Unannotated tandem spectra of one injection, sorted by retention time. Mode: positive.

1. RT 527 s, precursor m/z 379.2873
137.0666/107
153.0545/82
158.9683/82
165.0882/161
187.9999/82
195.0979/96
199.0637/82
217.1252/101
223.2031/88
249.1606/88
255.0571/90
265.2284/101
277.1722/94
278.1839/80
295.2015/149
301.2143/115
305.2106/140
313.2063/151
330.2474/96
331.2189/103
337.2460/409
338.2467/164
345.2477/134
356.3888/84
361.1745/98
363.1887/84
377.2285/130
379.2854/1000

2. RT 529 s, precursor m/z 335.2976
96.0621/762
107.9645/667
117.0707/464
149.0996/524
157.1041/548
179.0304/536
193.1564/512
199.1552/476
206.1244/548
227.1542/667
227.1992/512
235.1206/584
239.2322/476
241.1716/440
243.1623/524
257.2111/571
267.0962/762
304.2351/440
314.7836/464
315.2639/702
319.0335/476
319.2221/452
332.3223/476
332.6938/584
333.1476/464
333.2054/667
333.2318/893
333.2665/1000

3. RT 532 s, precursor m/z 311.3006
93.1157/64
95.0887/72
97.0633/63
97.0982/183
107.0835/243
109.1005/175
110.1109/87
111.1170/64
115.0756/85
123.1159/253
125.1369/97
135.1144/104
137.1316/97
139.1519/64
165.1649/64
166.1662/72
167.1417/70
168.1519/63
179.1788/90
193.1927/155
229.2136/65
249.2563/133
267.2677/379
293.2832/99
309.1361/85
309.2094/204
309.2594/68
311.2963/1000

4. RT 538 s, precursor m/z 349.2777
121.1025/46
135.0427/43
136.0850/40
146.0622/39
207.1739/108
217.1158/46
217.1861/45
219.0754/43
219.1814/58
249.1872/42
265.1465/41
281.9051/49
283.1859/43
286.1295/50
288.2400/41
290.2735/50
305.2361/75
305.2487/72
306.0153/40
306.2505/69
323.2556/55
329.2204/40
331.2993/48
344.2899/42
346.2487/39
347.1806/42
347.2552/621
349.2732/1000

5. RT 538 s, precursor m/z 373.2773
118.0741/663
127.1126/469
129.0715/500
145.0948/561
153.0368/428
171.1030/367
199.1361/581
221.1592/500
264.1045/459
269.3158/459
288.9243/673
303.1578/459
327.2297/1000
328.2069/367
331.2776/479
336.0818/367
343.0175/449
361.1885/357
370.4268/418
371.1602/795
371.3045/337
371.3655/388

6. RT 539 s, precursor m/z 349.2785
99.0429/139
103.0584/133
149.0901/133
154.1559/157
160.1360/139
178.0550/163
181.1263/151
190.1711/118
205.2031/181
207.1780/381
208.1848/181
222.1362/193
265.1914/145
275.1910/154
282.1617/172
285.8665/118
287.2034/121
305.2417/272
308.0399/175
315.1865/130
323.2156/193
331.2805/142
336.2452/136
342.9653/148
346.3188/157
347.1405/187
347.2032/154
347.2592/1000

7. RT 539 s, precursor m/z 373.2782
113.1034/318
134.0179/336
141.0091/380
151.0568/407
152.0536/345
158.1033/416
164.0594/584
203.1393/354
213.1382/363
224.1064/398
225.0634/398
233.0329/318
233.0663/398
239.1556/425
242.1646/460
285.2379/389
305.1591/443
311.2361/407
324.2321/425
334.0927/380
340.2186/487
357.2438/327
371.1593/938
371.2376/628
371.2506/292
371.2624/1000

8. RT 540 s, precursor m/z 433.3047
151.1253/411
158.9625/365
159.0779/589
159.1130/402
163.1484/365
171.1027/383
180.0675/430
181.1155/449
189.0123/458
207.1026/402
213.1092/421
226.9496/1000
271.8481/449
274.2347/439
283.2757/495
297.1291/365
311.2851/495
331.2081/411
333.2387/383
349.2698/701
363.2475/374
364.2492/365
371.9478/365
386.3341/374
396.2350/411
415.2565/411
431.2714/402
431.3045/365

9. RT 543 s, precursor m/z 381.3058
109.1006/1000
119.0896/389
133.0933/405
135.1114/365
153.1345/381
157.0964/373
166.9998/429
169.1224/357
172.1160/333
184.8854/349
188.1048/397
200.1443/341
251.1937/357
253.2030/389
256.2798/357
301.1506/349
304.2866/373
322.8929/413
334.8085/341
338.3488/397
353.2419/437
362.8409/357
364.2785/405
367.3835/444
371.1836/397
372.1578/349
379.2480/651
379.2812/619

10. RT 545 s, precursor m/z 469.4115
184.0828/185
197.0099/140
231.1015/128
237.2051/152
249.1105/167
263.1437/128
269.0238/131
273.1806/131
337.1384/182
387.3188/125
389.2436/140
411.2715/155
422.2532/125
428.2469/128
431.3073/210
432.3098/210
436.2004/137
439.2555/128
444.2438/146
445.2423/149
451.3458/194
452.3099/122
466.5338/1000
467.2139/182
467.2621/313
467.2990/137
467.3836/131
467.5386/915

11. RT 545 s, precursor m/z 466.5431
150.0287/703
166.0755/625
167.1386/687
186.2186/703
202.0711/703
223.0645/609
242.2846/734
251.1336/609
269.0989/609
273.1871/578
307.8643/625
325.2133/578
327.1895/703
328.2087/578
351.9977/562
357.2764/828
365.1522/578
381.2933/578
385.1879/1000
392.2638/594
398.1844/562
405.3021/750
423.1980/594
431.3484/672
451.3289/813
451.4895/672
463.2832/578
464.3275/813

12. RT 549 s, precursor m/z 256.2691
121.0998/750
125.1260/700
126.0959/633
135.1185/616
149.1335/900
159.0826/766
173.0544/667
191.1831/683
192.1794/883
196.1372/1000
232.1162/700
238.2484/766
239.2586/933
254.1951/750

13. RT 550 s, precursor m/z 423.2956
101.0585/549
110.0343/577
114.9877/634
119.0875/803
142.0218/549
153.0313/746
173.1303/620
198.0420/620
220.9277/606
231.2199/704
235.1404/718
258.1370/549
277.2471/775
291.1951/1000
303.2675/634
315.2248/676
319.2181/549
320.2283/521
331.2112/676
336.6972/634
353.2349/831
367.2276/591
371.2568/535
384.3145/634
385.2399/718
388.2504/718
420.3266/521
421.2304/535

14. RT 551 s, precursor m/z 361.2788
45.9146/417
119.0853/417
145.1062/356
149.0264/365
158.9721/452
162.9473/322
182.1044/383
190.9010/365
226.9508/1000
247.2084/348
251.2599/435
251.9510/304
267.2584/470
285.2808/304
303.2257/713
332.3886/304
341.2992/383
342.3089/383
359.1450/374
359.2193/530
359.3668/339

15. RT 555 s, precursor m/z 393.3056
97.1039/114
137.1306/110
151.0905/141
177.1250/249
221.1534/168
222.1577/168
224.1711/122
236.1725/160
237.1494/112
248.2038/114
250.1909/120
251.1604/196
263.1814/120
277.1759/112
291.1927/1000
292.2014/267
295.2039/131
303.2683/213
307.2293/133
308.2030/120
319.2241/267
342.3048/107
351.2651/183
375.2853/263
376.2904/166
384.3488/179
390.6774/122
391.1746/114

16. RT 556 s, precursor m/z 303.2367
79.0876/389
149.0165/250
154.9937/319
155.0853/299
155.1423/264
171.1097/361
202.0765/243
207.1389/250
225.9198/264
232.9788/278
234.1203/333
243.1180/292
252.0863/382
259.2018/243
267.1896/451
283.2007/306
300.7222/361
301.1266/1000
301.1809/361
301.2121/222
301.2869/292

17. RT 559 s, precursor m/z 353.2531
99.0664/768
101.0424/667
160.1507/942
177.0340/710
187.0586/783
221.1553/623
230.1109/522
231.8615/608
278.2681/754
279.1083/565
284.0389/580
294.2378/536
307.2646/565
351.1880/1000
351.2833/420

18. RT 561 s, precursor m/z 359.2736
149.0265/621
203.0253/682
226.9534/606
238.1438/606
241.1557/545
267.2679/576
279.2046/667
288.9145/606
290.9368/621
319.2781/682
321.2184/682
328.2629/636
331.2168/682
340.2103/818
341.3083/1000
343.2055/652
357.1310/439
357.1922/515
357.2568/591

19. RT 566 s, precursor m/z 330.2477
97.0491/428
107.0835/457
107.9830/428
122.1045/400
135.1207/466
143.0834/410
147.1165/419
149.1339/410
157.1295/562
161.1335/438
163.1149/533
173.1406/466
177.1200/428
179.1073/410
189.1787/543
201.1306/390
201.1644/543
203.1728/438
219.2106/457
237.2145/390
240.2422/581
244.1712/400
257.1660/390
273.1446/847
285.2226/1000
289.1579/428
311.3047/466
328.2217/514

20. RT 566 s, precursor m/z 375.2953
108.0409/571
185.1452/651
229.1552/555
256.2353/587
314.9985/810
331.2325/571
333.2741/555
334.1609/571
342.3052/603
350.2719/762
373.1794/1000
373.2221/460
373.2747/857

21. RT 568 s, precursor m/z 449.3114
107.0157/75
194.9299/83
196.0871/76
226.9512/122
235.1327/92
243.9415/109
264.9286/87
275.1542/75
331.2625/92
337.1805/231
338.1719/81
352.2074/78
360.3369/90
373.2912/76
377.2029/221
381.3025/172
392.2289/326
393.2338/256
394.2397/148
404.2941/92
413.1747/81
415.2563/95
431.7377/81
435.3581/141
446.2978/114
447.1868/83
447.3197/1000
449.3057/511

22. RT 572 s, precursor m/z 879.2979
116.0541/25
128.1427/23
172.1165/209
173.1184/32
268.0199/48
286.0370/36
288.0309/21
471.1063/1000
472.1084/288
473.1032/631
474.1057/131
475.1007/68

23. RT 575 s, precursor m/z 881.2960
128.1419/35
154.0301/29
172.1152/219
173.1187/36
185.1053/29
218.0752/30
226.9559/70
268.0310/46
271.0225/31
286.0337/71
288.0366/29
431.2884/32
445.2569/30
455.2813/36
456.8547/30
471.1056/1000
472.1099/269
472.8977/31
473.0306/37
473.1055/693
474.1037/195
475.1048/88
476.0980/77
477.0992/39
498.9391/27
507.3015/27
676.8995/30
814.9059/28

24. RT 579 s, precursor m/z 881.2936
96.8946/96
107.9667/84
172.1158/223
208.0743/84
211.0753/82
226.9539/157
270.9927/103
279.1589/89
302.9494/91
326.0545/79
341.2653/86
356.0340/84
362.9307/87
395.1586/126
397.0354/80
430.9286/91
467.2155/82
471.1036/1000
472.1042/354
473.1006/815
474.1035/206
475.0959/225
523.2690/94
555.3096/89
624.7803/91
679.4905/98
778.2477/96
879.6111/80

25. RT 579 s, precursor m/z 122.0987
74.9297/55
91.0384/74
92.0462/61
101.8702/56
103.9570/61
104.0503/61
106.0671/191
106.0849/80
107.0715/151
117.1374/62
122.0968/1000

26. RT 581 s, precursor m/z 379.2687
127.0764/444
150.0267/444
158.9574/544
168.0353/677
252.1000/411
261.2149/411
263.0864/600
279.1620/489
303.2332/689
307.2694/433
308.2838/389
309.1162/400
310.1559/400
317.2523/489
318.2382/533
324.0493/478
331.1862/411
337.2746/422
349.3351/433
356.0489/400
362.4212/422
363.3156/611
377.1858/322
377.2187/1000
377.2995/389

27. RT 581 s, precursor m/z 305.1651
128.9605/513
135.1163/435
136.1195/383
163.1458/305
177.1243/400
177.1587/305
211.1648/391
225.1946/365
237.1844/313
243.2131/1000
260.8806/339
303.1064/235
303.1432/383
303.1813/348
303.2263/322

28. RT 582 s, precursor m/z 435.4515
109.0941/673
123.1159/673
137.1287/654
153.0438/946
182.8976/1000
184.8913/654
186.2192/800
204.0561/636
227.9556/709
283.2086/800
304.1486/800
315.2570/727
322.8972/855
324.8018/673
351.2899/691
365.2673/927
365.2939/927
371.1631/946
374.2340/745
377.2728/800
392.2768/727
395.3286/654
433.1429/946
433.2677/691
433.3189/618

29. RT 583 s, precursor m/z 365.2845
99.0764/96
113.0630/129
137.9288/134
139.0386/137
144.9937/109
158.9597/190
158.9874/101
159.9747/114
209.0826/96
211.9662/116
226.9536/230
247.1306/94
251.1625/119
260.2382/94
280.2432/109
307.1987/114
317.2096/106
322.3181/127
323.2217/127
347.2665/91
348.2499/111
349.3125/109
349.3497/89
363.1620/91
363.2427/104
363.2856/1000

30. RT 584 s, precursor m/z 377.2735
133.1118/292
147.1071/298
149.0153/491
154.0742/234
158.0806/351
159.1128/234
167.0296/304
171.1155/210
173.1330/210
175.9506/205
179.1422/269
189.1544/322
195.1245/316
226.9546/327
306.1848/240
315.2921/275
317.2441/1000
318.2409/333
319.2469/175
331.2258/222
333.2710/234
344.7799/351
361.3037/210
375.2447/403
375.2828/971

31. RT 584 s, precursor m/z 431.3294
107.9666/337
181.0511/481
197.1165/414
201.0378/385
221.9106/414
226.9529/760
267.2542/462
282.1280/366
285.7384/423
293.1778/366
294.9381/654
296.8648/385
303.1153/356
305.2491/414
311.2954/414
357.0667/442
365.2773/548
366.2751/337
369.0371/500
389.2955/385
393.2740/433
396.0604/337
411.7527/510
415.3007/375
429.1129/356
429.1665/366
429.3031/1000

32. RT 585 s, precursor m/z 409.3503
97.0886/168
111.0562/146
123.1269/146
140.1528/159
153.1004/136
154.0916/146
172.1164/149
182.1370/165
195.1246/155
204.0863/146
213.1288/162
223.2286/133
275.0688/142
278.2720/168
285.2244/197
307.3280/136
308.3018/142
310.1104/133
335.3054/1000
336.3062/553
337.3123/129
346.2817/146
366.2780/243
375.3317/126
379.3004/136
405.9845/126
407.1882/146
407.3280/146

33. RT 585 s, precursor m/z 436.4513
136.0360/336
153.0119/352
162.0525/375
184.8886/328
201.1649/312
216.0642/312
217.1035/445
239.2342/383
267.2491/789
268.2690/336
278.2189/312
281.9011/328
310.8326/445
331.1465/336
335.3119/305
359.1602/305
360.2997/375
361.2758/399
371.3609/352
372.1758/438
379.1261/383
394.3577/399
399.2146/367
402.2616/531
407.4369/328
433.3260/563
434.3551/1000
434.7446/391

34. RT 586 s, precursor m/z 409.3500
109.0945/69
110.0962/90
111.0543/156
125.0242/75
125.0820/76
137.1431/84
138.1313/75
142.1054/76
154.1587/78
159.1081/72
172.1153/136
173.1258/80
177.0931/80
221.2274/87
265.2601/69
292.2969/78
293.3071/76
335.3072/1000
336.3118/107
341.1081/67
359.1612/76
363.2863/76
366.7833/73
371.1604/148
371.2190/70
406.2021/78
407.1931/104
407.3137/72

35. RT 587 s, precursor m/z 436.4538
100.0754/597
152.1448/460
171.1239/632
175.0973/471
190.0536/575
190.0892/494
212.2422/529
223.0688/620
226.9507/529
227.1730/506
239.2229/1000
253.1031/506
255.0978/506
272.2328/552
281.1809/597
293.1346/552
320.8661/517
321.2594/494
329.2334/471
390.2789/471
393.2716/471
399.2395/471
402.2560/552
403.2645/712
405.3005/517
417.2058/471
434.2154/586
434.3378/793

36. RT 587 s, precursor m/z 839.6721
99.0432/58
109.0986/56
121.1080/66
151.0352/51
226.9532/126
243.1104/53
301.2075/55
331.1727/61
337.8129/74
356.1138/55
374.9320/73
409.2793/73
427.3196/56
430.9338/61
431.3246/1000
432.3259/199
433.3357/80
435.2884/55
448.3189/57
476.3559/54
479.3044/53
491.3126/51
511.8380/55
566.8860/54
597.3471/64
669.4367/61
702.8548/53
839.6682/87

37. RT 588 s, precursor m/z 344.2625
95.0860/26
103.0344/27
133.0893/40
166.9955/21
167.0726/31
169.0161/25
173.1310/21
177.1086/22
233.2247/25
239.1437/20
259.2643/25
261.0837/23
284.7615/22
297.2532/20
301.1762/20
302.9604/23
303.1058/25
312.2483/31
314.8551/25
327.1936/23
328.1816/25
328.3041/24
341.3026/20
341.3960/36
342.2624/28
342.3583/20
344.2579/1000

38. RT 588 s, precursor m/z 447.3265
139.0742/370
145.0996/445
151.0694/361
173.1755/420
192.1463/412
202.0480/429
221.1533/361
222.1485/387
222.1692/345
235.1291/1000
245.1961/429
263.1758/462
277.1715/336
277.1893/403
311.1279/479
347.2549/462
357.2332/336
359.2364/345
364.3714/336
366.1774/462
377.8380/370
381.3009/387
390.2943/395
402.2634/672
404.2915/370
406.2299/370
432.8602/403
445.3060/773

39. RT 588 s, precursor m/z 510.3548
95.0530/455
160.0104/352
161.1247/345
171.0457/352
188.1003/393
209.1206/352
226.9540/407
232.1352/428
254.2930/386
289.1289/372
306.9048/400
313.2783/545
354.2195/634
356.2232/689
373.2426/448
431.3320/1000
446.3998/400
465.3348/359
471.1049/476
471.2668/586
472.2640/503
473.1020/696
473.2468/414
491.3607/441
492.3667/538
507.3325/469
508.3363/1000
508.3875/372

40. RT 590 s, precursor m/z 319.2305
135.0795/109
139.1351/72
201.1595/70
276.2351/70
279.2296/68
280.2305/79
317.0827/74
317.2012/122
317.2336/98
319.2266/1000

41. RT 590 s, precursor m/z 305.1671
107.0825/1000
138.1021/1000
149.0295/731
163.0698/903
167.9969/750
168.0227/673
172.0801/788
191.1464/808
212.2377/711
226.2381/731
259.2128/692
285.2751/750

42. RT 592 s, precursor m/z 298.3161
115.9691/257
117.0880/264
135.1140/271
145.0993/403
151.1081/257
185.9695/298
212.2329/250
222.1124/312
227.2083/368
229.2142/785
234.1852/250
247.2309/292
251.2020/1000
256.2645/278
257.2462/819
258.2789/368
259.1740/306
265.1770/354
269.0149/285
274.1825/326
283.0948/257
284.1837/243
286.0346/243
289.1824/354

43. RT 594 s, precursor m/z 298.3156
107.0861/671
169.0121/427
184.8858/537
195.1420/561
227.9533/476
229.2166/878
245.2243/488
251.2021/1000
251.2423/451
252.2050/524
257.2486/537
258.2436/464
270.2734/512
281.1608/549

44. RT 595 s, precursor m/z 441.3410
142.9367/31
183.0785/32
194.0901/33
217.1980/38
219.1050/35
221.1890/36
233.1824/36
239.2363/34
283.2129/33
289.1732/38
293.3084/37
301.2041/31
337.3524/34
355.1947/34
372.1708/32
375.2905/31
395.3266/31
396.3589/45
399.2594/31
408.0166/36
409.3490/61
413.3343/34
427.3732/31
439.2342/32
439.2926/58
439.3894/53
439.4626/31
441.3347/1000

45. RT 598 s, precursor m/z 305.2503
149.0227/893
173.1078/786
197.1092/928
233.1341/661
239.2274/786
271.1610/857
279.2632/786
285.2896/1000
290.1454/804
291.0340/732
292.9377/982
303.1888/910
303.2902/786

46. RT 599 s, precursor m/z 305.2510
92.0705/729
133.0941/644
140.9884/762
149.0226/661
163.1058/644
195.0393/695
212.2396/746
218.9521/1000
221.9740/864
221.9977/746
227.1343/678
263.2069/695
303.1059/678
303.1458/1000
303.1882/593

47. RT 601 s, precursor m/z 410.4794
96.0936/250
111.0502/257
126.0674/312
143.9756/285
173.0944/250
181.1562/389
187.0541/243
189.0128/347
209.0402/250
233.1611/292
271.2031/250
278.1434/306
292.3120/320
301.1427/1000
335.3032/528
342.9956/333
347.3311/257
373.3197/243
381.3617/312
384.3395/250
402.3421/243
407.3096/250
408.2857/264

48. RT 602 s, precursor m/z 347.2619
104.9883/635
191.1467/770
203.8721/527
262.1490/567
265.1111/540
267.1590/486
305.2457/689
345.2487/1000
345.3060/675

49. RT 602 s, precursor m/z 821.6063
135.0821/533
157.1721/467
158.9629/565
175.1684/544
216.9372/478
226.9520/1000
263.0582/554
287.1942/620
288.9229/533
337.1406/489
349.2768/511
363.2486/533
411.1934/489
416.2029/478
431.3309/489
467.1438/544
469.9084/533
472.3957/598
497.3637/511
554.3833/750
675.4936/478
682.9858/489
780.8273/620
817.6329/533
818.6314/739
819.0927/511
819.4363/478
819.4894/641

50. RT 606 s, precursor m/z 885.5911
158.9603/29
301.1419/30
362.9209/41
413.2663/460
414.2682/86
495.3005/1000
496.3020/264
497.3059/65
498.2431/32

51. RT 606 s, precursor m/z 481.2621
94.0684/25
108.0766/22
150.0272/20
171.0485/26
171.1292/28
214.2498/26
230.2570/25
301.1470/31
311.2335/23
368.7635/26
413.1806/27
413.2652/1000
414.0829/27
414.2714/280
415.2749/33
416.2774/40
423.3399/34
431.2231/21
454.2696/20
481.2606/117

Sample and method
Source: Cyanobacteria
Instrument: maXis
Preparation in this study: Cyanobacterial extracts fractionated in 96-well plates, analyzed by LC-ESI-qToF MS/MS on a maXis instrument.
Method: LC-ESI-qToF MS/MS, maXis
Project: Cyanobacteria
